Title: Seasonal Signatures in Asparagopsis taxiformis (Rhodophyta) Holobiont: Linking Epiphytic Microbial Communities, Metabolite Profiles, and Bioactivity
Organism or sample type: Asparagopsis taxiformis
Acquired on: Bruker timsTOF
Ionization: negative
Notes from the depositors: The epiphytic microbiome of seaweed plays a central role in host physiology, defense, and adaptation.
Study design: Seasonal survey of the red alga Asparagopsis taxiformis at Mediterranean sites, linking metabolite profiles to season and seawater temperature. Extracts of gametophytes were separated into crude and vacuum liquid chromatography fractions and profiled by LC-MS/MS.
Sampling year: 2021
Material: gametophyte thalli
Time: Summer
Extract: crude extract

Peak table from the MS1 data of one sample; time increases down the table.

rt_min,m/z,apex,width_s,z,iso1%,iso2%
11.76,178.9454,2.8e3,18,-,-,-
11.76,132.9004,1.7e3,14,-,-,-
11.76,516.2890,1.5e3,7,-,-,-
11.76,959.5706,1.4e3,10,-,-,-
11.79,158.9389,1.9e3,15,-,-,-
11.85,274.8800,2.3e3,18,-,-,-
11.85,260.8742,1.7e3,11,-,-,-
11.87,118.9420,1.2e3,9,-,-,-
11.89,134.9732,1.9e3,36,-,-,-
11.92,246.8985,3.4e3,21,-,-,-
11.92,508.5566,1.4e3,13,-,-,-
11.94,226.8306,3.4e3,36,-,-,-
11.94,180.9263,1.5e3,15,-,-,-
11.96,352.8616,4.2e3,46,-,-,-
11.96,429.2136,1.8e3,10,-,-,-
11.98,364.7492,2.5e3,33,-,-,-
11.98,392.8553,2.4e3,33,-,-,-
12.00,286.8911,2.7e3,28,-,-,-
12.00,250.7540,2.1e3,40,-,-,-
12.00,242.8739,1.6e3,10,-,-,-
12.02,178.9032,3.5e3,36,-,-,-
12.02,204.9136,2.6e3,35,-,-,-
12.02,234.8726,2.2e3,15,-,-,-
12.02,508.0562,1.9e3,35,-,-,-
12.04,138.9107,3.9e3,38,-,-,-
12.04,238.8703,2.8e3,16,-,-,-
12.04,310.8780,2.5e3,34,-,-,-
12.04,237.8716,2.4e3,20,-,-,-
12.04,294.7626,2.0e3,21,-,-,-
12.04,156.9212,1.9e3,31,-,-,-
12.06,240.8711,4.3e3,16,-,-,-
12.06,350.8396,2.9e3,29,-,-,-
12.06,456.8046,2.4e3,24,-,-,-
12.06,244.9063,2.1e3,36,-,-,-
12.06,160.8928,2.1e3,13,-,-,-
12.06,159.8940,2.0e3,14,-,-,-
12.06,239.8714,2.0e3,14,-,-,-
12.06,292.7648,2.0e3,29,-,-,-
12.06,236.8709,1.7e3,7,-,-,-
12.06,156.8949,1.6e3,16,-,-,-
12.08,284.8678,3.3e3,32,-,-,-
12.08,390.8321,2.9e3,30,-,-,-
12.08,166.9574,1.8e3,22,-,-,-
12.10,350.8706,3.5e3,31,-,-,-
12.10,162.8936,2.6e3,21,-,-,-
12.10,718.7617,2.3e3,18,-,-,-
12.10,252.7521,1.9e3,31,-,-,-
12.10,384.8770,1.5e3,14,-,-,-
12.10,132.9236,1.3e3,9,-,-,-
12.12,176.8954,5.0e3,34,-,-,-
12.12,162.9601,3.0e3,36,-,-,-
12.12,366.7474,2.4e3,39,-,-,-
12.12,408.8562,2.0e3,13,-,-,-
12.12,434.8558,1.7e3,25,-,-,-
12.12,428.8357,1.5e3,20,-,-,-
12.12,417.8629,1.5e3,10,-,-,-
12.12,562.8005,1.3e3,12,-,-,-
12.14,496.7973,1.7e3,16,-,-,-
12.16,456.8350,2.6e3,25,-,-,-
12.16,824.7251,2.6e3,20,-,-,-
12.16,416.9001,1.9e3,15,-,-,-
12.16,362.8908,1.7e3,13,-,-,-
12.16,375.8698,1.4e3,12,-,-,-
12.16,930.6913,1.1e3,4,-,-,-
12.17,546.8254,3.6e3,21,-,-,-
12.17,192.9116,2.3e3,35,-,-,-
12.17,522.8066,1.9e3,19,-,-,-
12.17,310.9357,1.7e3,25,-,-,-
12.17,270.9430,1.6e3,26,-,-,-
12.17,640.7818,1.3e3,7,-,-,-
12.19,347.8871,5.1e3,17,-,-,-
12.19,367.8833,4.4e3,17,-,-,-
12.19,579.8128,1.5e3,11,-,-,-
12.21,272.8839,4.5e3,29,-,-,-
12.21,665.7800,1.4e3,7,-,-,-
12.21,395.8514,1.3e3,11,-,-,-
12.21,580.8134,1.2e3,6,-,-,-
12.22,416.8421,3.2e3,28,-,-,-
12.22,141.0171,2.9e3,48,-,-,-
12.22,376.9070,2.2e3,30,-,-,-
12.24,140.9784,3.2e3,38,-,-,-
12.24,375.8550,2.2e3,20,-,-,-
12.24,246.9429,1.9e3,26,-,-,-
12.24,449.8452,1.4e3,11,-,-,-
12.26,564.7919,2.1e3,23,-,-,-
12.28,476.8366,2.8e3,25,-,-,-
12.28,323.8843,1.4e3,8,-,-,-
12.29,436.8444,4.0e3,23,-,-,-
12.29,396.8623,2.5e3,15,-,-,-
12.29,458.8269,2.3e3,35,-,-,-
12.31,670.7558,1.9e3,15,-,-,-
12.34,370.8730,4.4e3,25,-,-,-
12.34,410.8642,1.6e3,16,-,-,-
12.36,330.8804,2.9e3,28,-,-,-
12.36,304.9013,2.3e3,30,-,-,-
12.41,220.9182,1.4e3,11,-,-,-
12.41,180.9264,1.4e3,13,-,-,-
12.41,512.8125,1.2e3,5,-,-,-
12.43,224.9163,5.1e3,35,-,-,-
12.45,406.8493,1.9e3,24,-,-,-
12.45,494.8035,1.1e3,9,-,-,-
12.46,472.8204,1.8e3,27,-,-,-
12.48,340.8783,2.0e3,26,-,-,-
12.50,198.9368,2.6e3,31,-,-,-
12.50,424.8156,1.7e3,25,-,-,-
12.50,462.7768,1.4e3,14,-,-,-
12.50,504.7807,1.3e3,22,-,-,-
12.52,388.8388,2.0e3,23,-,-,-
12.52,402.8329,1.6e3,16,-,-,-
12.55,322.8665,1.5e3,12,-,-,-
12.55,544.7707,1.4e3,9,-,-,-
12.58,300.8850,2.7e3,37,-,-,-
12.58,115.0038,1.9e3,34,-,-,-
12.60,362.8404,1.9e3,66,-,-,-
12.60,384.8233,1.6e3,36,-,-,-
12.60,502.7681,1.5e3,24,-,-,-
12.62,360.8243,1.6e3,5,-,-,-
12.62,440.8182,1.1e3,6,-,-,-
12.65,238.9108,1.5e3,8,-,-,-
12.69,522.7703,1.4e3,23,-,-,-
12.70,260.8927,3.4e3,75,-,-,-
12.72,518.7973,1.3e3,26,-,-,-
12.74,366.7472,2.0e3,53,-,-,-
12.74,440.7930,1.9e3,74,-,-,-
12.74,360.8270,1.6e3,48,-,-,-
12.74,460.8153,1.4e3,23,-,-,-
12.76,133.0143,3.8e3,44,-,-,-
12.76,442.8066,1.4e3,34,-,-,-
12.77,220.9002,2.6e3,72,-,-,-
12.79,216.8540,1.8e3,17,-,-,-
12.81,340.8591,2.3e3,68,-,-,-
12.81,197.8953,2.0e3,41,-,-,-
12.81,520.7788,1.5e3,23,-,-,-
12.81,562.7596,1.4e3,27,-,-,-
12.82,252.9246,1.7e3,38,-,-,-
12.82,400.8218,1.6e3,66,-,-,-
12.82,560.7500,1.1e3,6,-,-,-
12.84,238.8919,2.3e3,71,-,-,-
12.84,438.8347,1.9e3,42,-,-,-
12.86,298.8719,2.6e3,58,-,-,-
12.86,540.7806,1.8e3,41,-,-,-
12.86,336.8879,1.3e3,34,-,-,-
12.88,480.7863,1.9e3,61,-,-,-
12.89,198.9183,2.8e3,63,-,-,-
12.91,174.9471,4.5e3,50,-,-,-
12.91,178.8844,3.9e3,30,-,-,-
12.93,398.8426,2.3e3,46,-,-,-
12.94,318.8772,3.6e3,51,-,-,-
12.94,420.8247,2.2e3,65,-,-,-
12.94,378.8379,2.1e3,60,-,-,-
12.96,216.9287,3.5e3,53,-,-,-
12.96,158.9255,3.0e3,42,-,-,-
12.98,143.9157,2.9e3,48,-,-,-
13.00,278.8845,2.6e3,49,-,-,-
13.00,274.9132,1.6e3,31,-,-,-
13.01,300.8671,2.1e3,53,-,-,-
13.01,276.8623,1.5e3,9,-,-,-
13.03,274.8728,2.0e3,35,-,-,-
13.03,236.9028,1.3e3,16,-,-,-
13.06,254.9136,2.2e3,30,-,-,-
13.06,376.8592,2.1e3,35,-,-,-
13.08,482.7982,1.2e3,12,-,-,-
13.12,296.8953,2.1e3,47,-,-,-
13.12,369.8354,2.0e3,49,-,-,-
13.12,442.8052,1.3e3,24,-,-,-
13.18,520.7611,1.3e3,10,-,-,-
13.18,500.7880,1.2e3,7,-,-,-
13.25,460.8140,1.3e3,22,-,-,-
13.34,520.7792,1.3e3,17,-,-,-
13.36,238.9109,1.2e3,6,-,-,-
13.46,422.8014,1.2e3,9,-,-,-
13.58,118.9516,2.8e3,43,-,-,-
13.58,304.9012,1.8e3,21,-,-,-
13.60,264.9088,4.3e3,27,-,-,-
13.60,158.9440,2.8e3,45,-,-,-
13.60,330.8803,1.9e3,33,-,-,-
13.60,462.7763,1.2e3,12,-,-,-
13.62,370.8728,2.3e3,33,-,-,-
13.62,436.8442,1.9e3,22,-,-,-
13.65,198.9366,1.9e3,40,-,-,-
13.67,144.9649,3.9e3,14,-,-,-
13.67,144.9757,3.2e3,29,-,-,-
13.67,180.9261,1.4e3,40,-,-,-
13.71,100.9858,4.3e3,37,-,-,-
13.71,301.0528,2.9e3,10,-,-,-
13.71,270.9427,1.2e3,11,-,-,-
13.73,221.0672,4.0e3,9,-,-,-
13.73,299.0448,2.4e3,13,-,-,-
13.73,339.0035,1.8e3,7,-,-,-
13.75,182.9889,4.4e3,13,-,-,-
13.77,315.1580,5.4e3,5,-,-,-
13.77,220.1469,4.6e3,6,-,-,-
13.77,166.9575,1.7e3,23,-,-,-
13.80,506.8329,1.7e3,21,-,-,-
13.80,176.8954,1.5e3,14,-,-,-
13.83,312.9148,4.0e3,29,-,-,-
13.83,350.8704,2.5e3,29,-,-,-
13.83,352.8630,2.5e3,31,-,-,-
13.83,162.9603,2.4e3,40,-,-,-
13.83,286.8910,1.6e3,40,-,-,-
13.85,140.9782,3.0e3,42,-,-,-
13.85,440.8611,2.7e3,28,-,-,-
13.85,350.8392,1.8e3,20,-,-,-
13.87,416.8419,1.7e3,24,-,-,-
13.88,244.8752,4.7e3,33,-,-,-
13.88,317.1403,2.5e3,4,-,-,-
13.90,244.9062,2.7e3,33,-,-,-
13.90,310.8779,2.6e3,27,-,-,-
13.90,282.8563,1.7e3,13,-,-,-
13.90,572.5027,1.4e3,6,-,-,-
13.92,204.9135,3.2e3,33,-,-,-
13.92,284.8678,2.4e3,34,-,-,-
13.94,292.1929,4.7e3,6,-,-,-
13.94,297.1531,2.3e3,5,-,-,-
13.98,291.2002,4.6e3,7,-,-,-
13.98,178.9032,3.5e3,37,-,-,-
14.02,246.8984,2.1e3,46,-,-,-
14.03,171.1393,2.5e3,4,-,-,-
14.05,305.2161,2.5e3,6,-,-,-
14.05,156.9212,2.5e3,43,-,-,-
14.07,325.1850,3.1e3,6,-,-,-
14.09,397.2268,3.1e3,4,-,-,-
14.12,271.2282,3.8e3,46,-,-,-
14.18,339.2002,2.8e3,4,-,-,-
14.21,429.2136,1.3e3,15,-,-,-
14.24,285.2433,2.2e3,4,-,-,-
14.24,367.1639,1.4e3,21,-,-,-
14.26,443.1418,2.0e3,39,-,-,-
14.30,269.2127,1.6e3,10,-,-,-
14.31,997.6094,1.8e3,28,-,-,-
14.31,572.5021,1.7e3,28,-,-,-
14.31,282.2808,1.3e3,19,-,-,-
14.33,306.1996,3.6e3,33,-,-,-
14.33,937.5883,1.9e3,32,1,65,-
14.35,983.5940,1.3e3,12,-,-,-
14.36,366.1656,2.6e3,27,-,-,-
14.36,419.1515,2.3e3,22,-,-,-
14.38,467.2313,2.7e3,35,-,-,-
14.38,533.3515,2.2e3,34,-,-,-
14.38,701.5937,1.6e3,26,-,-,-
14.40,534.4091,1.6e3,26,-,-,-
14.42,299.2593,4.9e3,7,-,-,-
14.42,465.2244,1.4e3,14,-,-,-
14.42,446.2420,1.3e3,21,-,-,-
14.43,284.2598,3.0e3,32,-,-,-
14.43,115.9208,1.3e3,18,-,-,-
14.43,327.1796,1.2e3,17,-,-,-
14.45,453.2710,4.5e3,28,-,-,-
14.45,516.2880,3.7e3,30,-,-,-
14.45,255.2333,2.4e3,49,-,-,-
14.45,343.2675,1.6e3,23,-,-,-
14.45,922.6369,1.2e3,10,-,-,-
14.47,467.2865,4.3e3,34,-,-,-
14.47,511.3595,3.2e3,27,1,39,-
14.47,519.3906,3.0e3,28,1,51,-
14.47,641.5729,2.1e3,31,-,-,-
14.47,307.1959,1.5e3,18,-,-,-
14.47,574.4998,1.5e3,8,-,-,-
14.47,496.2822,1.5e3,24,-,-,-
14.48,445.2394,4.3e3,28,-,-,-
14.48,444.2443,3.4e3,24,-,-,-
14.48,172.9582,3.2e3,42,-,-,-
14.48,691.2864,2.1e3,31,-,-,-
14.48,687.5786,1.4e3,12,-,-,-
14.48,640.3028,1.2e3,7,-,-,-
14.48,587.3394,1.1e3,10,-,-,-
14.50,533.4062,3.8e3,32,-,-,-
14.50,375.2935,2.6e3,28,-,-,-
14.50,617.4824,2.2e3,27,-,-,-
14.50,454.2729,1.4e3,22,-,-,-
14.50,469.2378,1.3e3,19,-,-,-
14.52,100.9337,5.4e3,40,-,-,-
14.52,676.2753,3.2e3,30,1,35,-
14.52,297.2440,2.9e3,18,-,-,-
14.52,409.2650,2.8e3,35,-,-,-
14.52,429.2472,2.7e3,44,-,-,-
14.52,704.2993,2.5e3,34,-,-,-
14.52,449.2941,1.6e3,18,-,-,-
14.52,570.5048,1.2e3,18,-,-,-
14.54,677.5491,2.6e3,28,1,55,59
14.54,468.2893,1.5e3,21,-,-,-
14.55,213.1862,4.7e3,9,-,-,-
14.55,116.9625,1.7e3,18,-,-,-
14.55,156.9552,1.6e3,29,-,-,-
14.55,313.2944,1.4e3,22,-,-,-
14.55,680.3183,1.3e3,14,-,-,-
14.57,510.3645,2.6e3,28,-,-,-
14.57,476.2757,1.9e3,27,-,-,-
14.59,154.9476,3.1e3,45,-,-,-
14.60,240.0791,1.3e3,26,-,-,-
14.60,251.2023,1.2e3,4,-,-,-
14.64,221.0673,1.4e3,27,-,-,-
14.64,807.5271,1.1e3,4,-,-,-
14.66,180.9263,1.6e3,8,-,-,-
14.68,429.2136,1.7e3,19,-,-,-
14.68,261.0599,1.4e3,22,-,-,-
